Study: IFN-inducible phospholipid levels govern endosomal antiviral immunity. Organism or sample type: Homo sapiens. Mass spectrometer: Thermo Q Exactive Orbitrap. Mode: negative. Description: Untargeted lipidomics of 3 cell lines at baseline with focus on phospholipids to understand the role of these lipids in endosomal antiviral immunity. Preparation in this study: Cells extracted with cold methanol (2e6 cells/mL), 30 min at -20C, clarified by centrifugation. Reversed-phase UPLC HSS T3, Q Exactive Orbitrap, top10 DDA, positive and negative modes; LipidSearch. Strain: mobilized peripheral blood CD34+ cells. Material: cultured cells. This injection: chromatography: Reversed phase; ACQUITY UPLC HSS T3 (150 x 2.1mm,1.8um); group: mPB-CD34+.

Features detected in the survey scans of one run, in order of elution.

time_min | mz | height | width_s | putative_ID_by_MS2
0.68 | 150.067 | 4.3e4 | 45 |
0.72 | 153.103 | 3.7e4 | 6 |
0.89 | 565.050 | 1.8e5 | 7 |
0.89 | 606.077 | 1.7e5 | 7 |
0.90 | 558.067 | 1.1e5 | 7 |
0.90 | 165.019 | 3.9e4 | 5 |
0.93 | 442.999 | 1.4e5 | 4 |
0.93 | 216.854 | 4.9e4 | 3 |
0.94 | 343.074 | 2.1e6 | 8 |
0.94 | 299.084 | 1.6e5 | 8 |
0.96 | 240.860 | 9.3e4 | 5 |
0.96 | 239.861 | 8.5e4 | 5 |
0.96 | 238.860 | 5.8e4 | 5 |
0.96 | 244.862 | 5.1e4 | 5 |
0.96 | 272.850 | 4.7e4 | 5 |
0.96 | 305.070 | 4.6e4 | 7 |
0.96 | 226.000 | 3.6e4 | 6 |
0.98 | 292.924 | 6.3e6 | 5 |
0.98 | 196.895 | 3.3e6 | 7 |
0.98 | 441.051 | 2.9e6 | 5 |
0.98 | 178.884 | 1.9e6 | 5 |
0.98 | 390.902 | 1.6e6 | 5 |
0.98 | 191.020 | 1.4e6 | 5 |
0.98 | 488.879 | 8.4e5 | 5 |
0.98 | 174.040 | 5.7e5 | 5 |
0.98 | 586.856 | 5.1e5 | 5 |
0.98 | 197.895 | 3.6e5 | 5 |
0.98 | 320.063 | 2.9e5 | 5 |
0.98 | 611.147 | 2.5e5 | 6 |
0.98 | 302.053 | 2.3e5 | 5 |
0.98 | 179.884 | 2.2e5 | 5 |
0.98 | 346.057 | 1.7e5 | 5 |
0.98 | 426.024 | 1.7e5 | 5 |
0.98 | 184.985 | 1.6e5 | 5 |
0.98 | 294.929 | 1.6e5 | 5 |
0.98 | 238.942 | 1.5e5 | 5 |
0.98 | 334.881 | 1.5e5 | 5 |
0.98 | 242.860 | 1.4e5 | 5 |
0.98 | 323.030 | 1.2e5 | 5 |
0.98 | 402.996 | 1.0e5 | 5 |
0.98 | 510.862 | 9.8e4 | 5 |
0.98 | 154.975 | 9.3e4 | 5 |
0.98 | 166.975 | 9.2e4 | 5 |
0.98 | 198.893 | 8.8e4 | 5 |
0.98 | 150.012 | 8.5e4 | 5 |
0.98 | 259.023 | 8.3e4 | 5 |
0.98 | 240.052 | 7.2e4 | 5 |
0.98 | 236.862 | 7.1e4 | 5 |
0.98 | 312.861 | 6.5e4 | 5 |
0.98 | 274.851 | 6.3e4 | 5 |
0.98 | 241.861 | 5.3e4 | 5 |
0.98 | 161.045 | 5.1e4 | 5 |
0.98 | 180.882 | 5.1e4 | 5 |
0.98 | 244.023 | 4.8e4 | 5 |
0.98 | 706.815 | 4.5e4 | 5 |
0.98 | 255.093 | 4.0e4 | 7 |
0.98 | 173.009 | 3.8e4 | 5 |
1.00 | 194.946 | 3.7e7 | 5 |
1.00 | 176.936 | 3.0e7 | 5 |
1.00 | 158.925 | 2.4e6 | 4 |
1.00 | 331.073 | 1.2e6 | 4 |
1.00 | 196.951 | 6.2e5 | 4 |
1.00 | 178.940 | 4.1e5 | 4 |
1.00 | 272.090 | 2.9e5 | 4 |
1.00 | 254.914 | 9.9e4 | 4 |
1.00 | 338.990 | 9.5e4 | 6 | C6H13O12P2-
1.00 | 308.100 | 9.1e4 | 4 |
1.00 | 245.044 | 6.7e4 | 5 |
1.00 | 189.040 | 5.3e4 | 4 |
1.02 | 237.092 | 2.2e6 | 4 |
1.02 | 216.929 | 2.1e6 | 4 |
1.02 | 198.918 | 8.0e5 | 4 |
1.02 | 165.837 | 7.8e5 | 4 |
1.02 | 163.840 | 7.2e5 | 4 |
1.02 | 167.834 | 2.5e5 | 5 |
1.05 | 154.928 | 5.0e6 | 5 |
1.05 | 156.925 | 1.6e6 | 4 |
1.07 | 338.938 | 4.3e6 | 4 |
1.07 | 340.935 | 2.6e6 | 4 |
1.07 | 340.918 | 1.4e6 | 4 |
1.07 | 176.928 | 3.5e5 | 8 |
1.09 | 362.983 | 1.3e7 | 6 |
1.09 | 444.986 | 1.2e7 | 6 |
1.09 | 526.990 | 1.1e7 | 5 |
1.09 | 280.980 | 7.4e6 | 5 |
1.09 | 512.974 | 4.5e6 | 5 |
1.09 | 594.977 | 4.4e6 | 6 |
1.09 | 430.970 | 4.3e6 | 4 |
1.09 | 348.967 | 3.9e6 | 5 |
1.09 | 666.952 | 3.8e6 | 4 |
1.09 | 584.949 | 3.7e6 | 4 |
1.09 | 282.959 | 3.5e6 | 13 |
1.09 | 420.942 | 3.3e6 | 4 |
1.09 | 502.945 | 3.3e6 | 5 |
1.09 | 748.955 | 3.1e6 | 4 |
1.09 | 364.962 | 2.8e6 | 13 |
1.09 | 830.959 | 2.5e6 | 4 |
1.09 | 282.976 | 2.3e6 | 5 |
1.09 | 586.946 | 2.2e6 | 4 |
1.09 | 198.975 | 1.9e6 | 5 |
